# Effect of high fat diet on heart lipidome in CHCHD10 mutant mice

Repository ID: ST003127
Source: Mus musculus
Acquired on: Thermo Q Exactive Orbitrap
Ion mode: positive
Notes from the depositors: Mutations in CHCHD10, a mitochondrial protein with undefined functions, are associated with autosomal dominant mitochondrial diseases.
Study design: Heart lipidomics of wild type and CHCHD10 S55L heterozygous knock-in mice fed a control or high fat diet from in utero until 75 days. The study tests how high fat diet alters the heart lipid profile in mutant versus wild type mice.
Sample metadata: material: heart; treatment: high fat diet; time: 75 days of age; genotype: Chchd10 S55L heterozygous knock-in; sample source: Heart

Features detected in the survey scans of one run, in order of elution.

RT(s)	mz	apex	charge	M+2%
1471	923.7460	5.4e6	1	-
1471	998.9067	4.5e6	1	-
1471	1004.8603	4.5e6	1	-
1471	903.7461	4.4e6	-	-
1471	907.8447	2.1e6	-	-
1471	629.5498	1.7e6	-	-
1471	1030.8766	1.4e6	-	-
1471	860.7945	1.4e6	-	-
1473	551.5027	5.4e6	-	-
1473	855.7392	4.5e6	1	-
1473	885.7939	3.2e6	1	-
1473	897.7298	2.5e6	-	-
1473	391.2838	1.1e6	-	-
1473	625.5185	6.1e5	-	-
1473	1014.8786	5.5e5	-	-
1474	933.7866	5.3e6	-	-
1474	919.8506	3.3e6	-	-
1474	575.5030	1.6e6	-	-
1474	960.8380	1.4e6	-	-
1474	576.5063	1.2e6	-	-
1475	894.8445	1.6e6	1	-
1475	909.8609	9.6e5	-	-
1476	552.5063	1.6e6	-	-
1476	949.8028	1.1e6	-	-
1476	793.5571	8.7e5	-	-
1477	829.7255	8.4e5	1	-
1479	992.7510	8.3e5	-	-
1479	871.7156	7.6e5	-	-
1479	1031.8816	5.4e5	-	-
1479	920.8123	3.9e5	-	-
1480	905.7576	1.1e6	-	-
1480	957.7897	8.2e5	1	-
1480	966.7330	6.6e5	-	-
1480	820.7384	5.5e5	-	-
1480	939.7757	5.2e5	-	-
1480	663.9481	5.0e5	-	-
1480	1036.9247	4.4e5	-	-
1480	794.7234	2.8e5	-	-
1481	942.8462	5.8e6	1	-
1481	915.7752	2.2e6	1	-
1481	934.7863	1.6e6	-	-
1481	893.7894	1.2e6	1	-
1481	1038.9391	1.1e6	1	-
1481	806.7588	7.4e5	-	-
1481	611.5391	6.8e5	-	-
1481	797.7410	5.2e5	-	-
1481	661.9511	4.7e5	-	-
1481	752.5598	4.3e5	-	-
1481	634.5395	4.2e5	-	-
1482	838.7846	5.1e6	1	17
1482	768.5533	4.5e6	1	-
1482	1006.8779	3.7e6	1	-
1482	832.7747	2.9e6	1	-
1482	744.5534	2.8e6	1	-
1482	760.5834	2.8e6	1	-
1482	834.6001	2.5e6	1	-
1482	792.5529	2.1e6	-	-
1482	758.5689	1.9e6	1	-
1482	784.5842	1.1e6	-	-
1482	794.5684	1.1e6	1	-
1482	795.6279	9.0e5	1	-
1482	782.5680	7.7e5	-	-
1482	776.5582	7.7e5	-	-
1482	986.8558	6.1e5	1	-
1482	1064.9573	5.8e5	1	-
1482	863.7456	5.5e5	1	-
1482	880.7481	4.8e5	-	-
1482	766.5370	4.4e5	-	-
1482	1011.9115	4.3e5	-	-
1482	636.5554	3.5e5	-	-
1482	438.3789	3.0e5	-	-
1483	959.8025	2.8e6	1	-
1483	896.7705	1.5e6	-	-
1483	921.7861	1.3e6	-	-
1483	889.7611	9.6e5	-	-
1483	870.7572	5.9e5	1	-
1483	975.7763	5.8e5	1	-
1483	868.7828	5.0e5	-	-
1483	591.5338	3.9e5	-	-
1483	660.9522	3.6e5	-	-
1483	565.5183	3.4e5	-	-
1483	922.8236	3.3e5	-	-
1485	968.8585	1.6e6	-	-
1485	895.7698	1.5e6	-	-
1485	985.8192	1.2e6	-	-
1485	869.7547	6.6e5	-	-
1485	338.3414	6.5e5	-	-
1485	853.7244	4.0e5	-	-
1485	920.7704	3.3e5	-	-
1485	821.7415	2.8e5	-	-
1486	891.7772	1.4e6	1	-
1486	372.3191	1.1e6	1	-
1486	1025.9299	5.3e5	-	-
1486	997.8950	4.6e5	-	-
1486	843.7403	4.2e5	1	-
1486	664.9457	3.9e5	-	-
1486	549.4872	3.1e5	-	-
1486	736.0616	2.9e5	-	-
1486	782.7213	2.7e5	-	-
1487	865.7609	2.3e6	1	-
1487	589.5555	1.5e6	1	-
1487	813.6554	7.7e5	-	-
1487	992.8596	5.0e5	-	-
1487	651.5335	3.9e5	-	-
1487	628.5370	2.8e5	-	-
1488	563.5397	3.3e6	1	-
1488	808.7741	3.1e6	1	12
1488	587.5396	2.4e6	1	-
1488	561.5236	2.3e6	1	-
1488	695.5731	2.1e6	1	-
1488	673.5908	1.4e6	1	-
1488	1032.8916	1.3e6	1	-
1488	988.8682	1.2e6	1	-
1488	944.9009	1.2e6	1	-
1488	1040.9568	1.0e6	1	-
1488	1026.9381	9.9e5	-	-
1488	869.7940	9.7e5	1	-
1488	535.5082	8.5e5	-	-
1488	765.5778	8.0e5	-	-
1488	782.7570	7.7e5	-	-
1488	1020.7797	7.3e5	-	-
1488	388.3418	6.4e5	-	-
1488	711.5464	4.9e5	-	-
1488	995.8801	4.7e5	-	-
1488	977.7864	4.4e5	-	-
1488	924.8388	3.5e5	-	-
1489	1014.9398	5.3e6	1	28
1489	1000.9249	3.5e6	1	-
1489	631.5650	2.4e6	1	-
1489	961.8188	1.9e6	-	-
1489	843.7787	1.8e6	1	-
1489	537.5235	1.4e6	1	-
1489	969.8651	9.9e5	-	-
1489	839.7463	9.8e5	-	-
1489	817.7624	6.8e5	-	-
1489	550.6281	3.6e5	-	-
1491	951.7756	1.6e6	1	28
1491	695.0093	3.5e5	-	-
1491	1074.8922	3.1e5	-	-
1492	925.7600	3.6e6	1	-
1492	898.8205	4.9e5	-	-
1492	653.5505	4.9e5	-	-
1493	948.8919	4.7e6	1	25
1493	905.9285	2.0e6	-	-
1493	905.9100	1.2e6	-	-
1493	905.9550	8.9e5	-	-
1493	995.7667	7.2e5	-	-
1493	994.8745	6.9e5	-	-
1493	629.5498	5.8e5	-	-
1493	1042.9101	5.5e5	-	-
1494	941.7934	1.1e6	1	-
1494	879.9080	1.0e6	-	-
1494	977.8352	3.7e5	-	-
1495	579.5348	2.7e6	1	-
1495	962.8524	2.5e6	1	-
1495	927.7652	9.5e5	-	-
1495	896.8128	6.2e5	-	-
1497	994.7620	9.0e5	-	-
1497	388.3422	6.4e5	-	-
1497	968.7495	5.2e5	-	-
1498	899.7452	1.4e6	1	-
1498	764.5743	1.2e6	-	-
1498	766.5798	3.1e5	-	-
1499	1008.8919	3.4e6	1	-
1499	857.7565	2.1e6	1	-
1499	895.8064	9.9e5	-	-
1499	874.8210	5.4e5	1	-
1499	613.5552	5.2e5	-	-
1499	822.7908	4.8e5	1	-
1499	639.5721	3.5e5	-	-
1499	847.7557	3.1e5	-	-
1499	782.5678	3.0e5	-	-
1499	976.8320	2.8e5	-	-
1500	920.8571	3.8e6	1	-
1500	970.8774	2.6e6	1	-
1500	848.8062	7.6e5	1	-
1500	921.8236	6.7e5	1	-
1500	987.8325	6.6e5	-	-
1500	892.7830	5.7e5	-	-
1500	895.8484	5.6e5	-	-
1500	873.7294	3.9e5	-	-
1500	1022.9469	3.8e5	1	-
1500	1014.8883	3.1e5	1	-
1500	969.7516	3.0e5	-	-
1500	717.6357	2.9e5	-	-
1501	943.8069	1.5e6	1	-
1501	371.3578	1.3e6	-	-
1501	1034.9070	8.6e5	1	-
1501	1017.9396	6.5e5	1	-
1501	687.5467	4.8e5	1	-
1501	676.9994	4.1e5	-	-
1501	880.7458	3.0e5	-	-
1503	671.5731	4.0e6	1	12
1503	917.7917	1.7e6	1	-
1503	903.7431	3.4e5	-	-
1503	1013.8506	3.3e5	-	-
1503	438.3787	2.7e5	-	-
1504	923.8003	1.1e6	-	-
1504	693.6366	7.1e5	-	-
1504	897.7819	7.0e5	-	-
1504	988.8338	4.7e5	-	-
1504	840.7486	4.4e5	-	-
1504	662.7163	3.4e5	-	-
1504	695.0098	3.0e5	-	-
1504	808.7385	2.7e5	-	-
1505	866.8152	2.5e6	1	21
1505	808.7743	1.1e6	-	-
1506	664.4573	6.5e5	1	-
1506	831.8021	4.4e5	1	-
1506	804.7799	4.0e5	1	-
1506	1090.9154	3.0e5	-	-
1508	946.9155	1.6e6	1	-
1508	632.5288	5.7e5	-	-
1508	718.6495	4.9e5	1	-
1508	660.9531	4.1e5	-	-
1508	778.7635	2.9e5	-	-
1509	893.7917	2.8e6	1	-
1509	845.7948	2.4e6	1	23
1509	1028.9559	8.8e5	1	-
1509	972.9333	7.9e5	1	-
1509	996.8896	4.9e5	1	-
1509	856.8113	3.4e5	1	-
1509	952.7546	3.0e5	-	-
1510	841.7612	3.7e6	1	17
1510	963.8329	3.2e6	1	-
1510	819.7783	1.9e6	1	17
1510	990.8839	1.8e6	1	-
1510	591.5704	1.7e6	1	-
1510	920.8994	1.2e6	1	-
1510	871.8100	1.2e6	1	-
1510	989.8487	8.2e5	-	-
1510	979.8085	7.6e5	1	20
1510	1016.8986	5.8e5	1	-
1510	745.5564	5.3e5	1	-
1510	552.5066	4.4e5	-	-
1510	918.8839	4.3e5	-	-
1510	794.5667	3.5e5	1	-
1510	808.5821	3.4e5	-	-
1510	761.5880	3.2e5	-	-
1510	1068.9868	3.2e5	1	-
1510	835.6034	3.1e5	-	-
1510	1048.8115	3.0e5	-	-
1510	787.6670	3.0e5	-	-
1510	766.5353	2.9e5	-	-
1510	438.3793	2.8e5	-	-
1511	537.5236	4.1e6	1	8
1511	810.7900	4.0e6	1	23
1511	1016.9556	2.5e6	1	23
1511	565.5546	1.8e6	1	-
1511	1002.9408	1.7e6	1	30
1511	953.7919	1.2e6	1	21
1511	1042.9715	1.1e6	1	36
1511	815.7451	6.9e5	1	-
1511	793.7622	6.6e5	1	-
1511	631.5656	5.0e5	1	-
1511	561.5237	4.9e5	-	-
1511	1022.7963	4.9e5	1	-
1511	878.8513	2.9e5	-	-
1511	879.8546	2.7e5	-	-
1512	969.8225	6.2e5	1	-
1512	926.8538	3.0e5	-	-
1514	964.8735	4.6e6	1	-
1514	990.9402	2.3e6	1	29
1514	605.5502	1.7e6	1	-
1514	976.9247	1.6e6	1	25
1514	737.0581	7.3e5	-	-
1514	633.5812	7.1e5	1	-
1514	607.5657	6.8e5	1	-
1514	996.7808	5.5e5	1	-
1514	482.4056	4.0e5	-	-
1514	526.4319	3.2e5	-	-
1514	818.7952	3.1e5	-	-
1514	680.4806	3.0e5	-	-
1515	948.8890	1.6e6	1	-
1515	927.7761	1.1e6	1	-
1515	901.7619	3.0e5	-	-
1515	580.5383	2.9e5	-	-
1516	885.7872	2.0e6	1	19
1516	992.8987	1.5e6	1	-
1516	1036.9223	7.5e5	1	-
1516	964.9231	6.4e5	1	21
1517	914.8507	5.9e6	1	-
1517	919.8076	1.0e6	1	-
1518	1127.0612	2.0e6	1	41
1518	1010.9074	1.7e6	1	-
1518	850.8224	6.8e5	1	-
1518	998.9062	4.9e5	1	-
1518	738.0591	3.4e5	-	-
1518	415.2116	2.7e5	-	-
1520	946.8776	5.2e6	1	-
1520	966.8837	4.8e6	1	-
1520	941.8715	4.2e6	-	-
1520	972.8926	2.8e6	1	-
1520	945.8227	1.1e6	1	-
1520	971.8382	7.6e5	1	-
1520	876.8372	5.9e5	1	-
1520	923.8401	3.5e5	-	-
1521	920.8625	3.6e6	1	29
1521	977.8482	3.1e5	-	-
1522	675.6778	1.5e6	1	12
1522	680.6332	7.5e5	1	-
1522	895.8513	6.9e5	1	-
1522	1026.9952	6.0e5	1	-
1523	942.8825	3.1e6	1	-
1524	858.8271	8.1e5	1	13
1524	668.6337	3.6e5	1	-
1526	832.8110	1.1e6	1	12
1526	991.8651	8.3e5	-	-
1526	806.7957	5.3e5	1	-
1527	591.5709	4.6e6	1	-
1527	895.8086	2.8e6	1	19
1527	1012.9233	1.3e6	1	-
1527	921.8232	1.1e6	1	-
1527	873.8267	6.9e5	1	23
1527	617.5865	6.7e5	1	-
1527	974.9481	6.4e5	1	-
1527	619.6023	5.5e5	1	-
1527	1018.9152	5.0e5	1	-
1527	899.8427	3.3e5	1	-
1528	869.7926	4.5e6	1	16
1528	965.8490	1.8e6	1	-
1528	847.8102	1.2e6	1	22
1528	948.9314	9.3e5	1	27
1528	593.5855	8.8e5	1	-
1528	564.5430	6.2e5	-	-
1528	885.7655	4.9e5	1	-
1528	1044.9874	4.6e5	1	34
1528	906.8848	3.4e5	1	-
1528	633.5320	2.8e5	-	-
1529	565.5552	4.0e6	1	9
1529	537.5228	6.9e5	-	-
1529	1030.9728	3.9e5	1	-
1529	922.9160	3.3e5	1	-
1531	838.8218	5.1e6	1	19
1531	843.7770	1.6e6	1	19
1531	939.8328	1.6e6	1	12
1531	1018.9718	5.1e5	1	27
1531	821.7936	4.8e5	1	-
1531	846.8276	3.5e5	-	-
1531	501.4090	2.8e5	1	-
1532	908.8631	4.7e6	1	31
1532	884.8435	6.1e5	1	-
1532	750.5593	4.7e5	-	-
1532	973.8538	4.5e5	1	-
1532	1020.9299	4.0e5	1	-
1532	1193.1101	3.6e5	1	-
1532	529.4406	3.4e5	-	-
1532	618.5133	3.2e5	1	-
1532	1005.9607	3.0e5	1	-
1533	968.8997	2.6e6	1	-
1533	913.8172	4.4e5	1	46
1534	662.9485	9.4e5	1	33
1535	994.9145	1.3e6	1	-
1535	1000.9254	5.2e5	1	-
1535	1038.9386	5.0e5	1	-
1535	923.8824	4.5e5	1	27
1535	948.8425	3.4e5	-	-
1537	974.9093	1.4e6	1	34
1537	878.8545	4.0e5	1	-
1538	1178.0986	3.5e5	1	34
1539	948.8937	1.3e6	1	-
1540	515.4256	3.7e5	-	-
1542	970.9147	1.4e6	1	21
1543	860.8430	8.3e5	1	14
1543	645.6181	4.6e5	1	-
1543	886.8593	3.3e5	1	-
1544	944.9002	2.7e6	1	25
1544	949.8548	6.2e5	1	21
1545	918.8845	5.4e6	1	22
1545	923.8398	1.3e6	1	22
1545	619.6024	1.3e6	1	16
1545	1014.9405	1.1e6	1	32
1545	834.8272	9.7e5	1	18
1546	788.6146	3.6e6	1	-
1546	988.9255	2.8e6	1	31
1546	810.6003	2.5e6	1	-
1546	897.8241	1.7e6	1	20
1546	768.5538	1.4e6	1	-
1546	834.6003	9.3e5	1	-
1546	760.5845	9.1e5	1	-
1546	744.5536	9.1e5	1	-
1546	758.5695	7.2e5	1	-
1546	784.5845	5.7e5	-	-
1546	787.6637	4.7e5	-	-
1546	836.6150	4.5e5	-	-
1546	808.8114	4.1e5	1	-
1546	782.5707	3.9e5	-	-
1546	993.8814	3.8e5	1	-
1546	814.6313	3.8e5	-	-
1546	976.9641	3.6e5	1	-
1546	794.5686	3.5e5	-	-
1546	875.8427	3.5e5	1	-
1546	736.0623	3.2e5	-	-
1546	806.5687	2.8e5	-	-
1549	866.8538	2.8e6	1	19
1549	962.9099	2.3e6	1	32
1549	593.5869	1.6e6	1	11
1550	871.8090	8.7e5	1	23
1550	937.8987	7.7e5	1	35
1550	967.8657	3.6e5	1	26
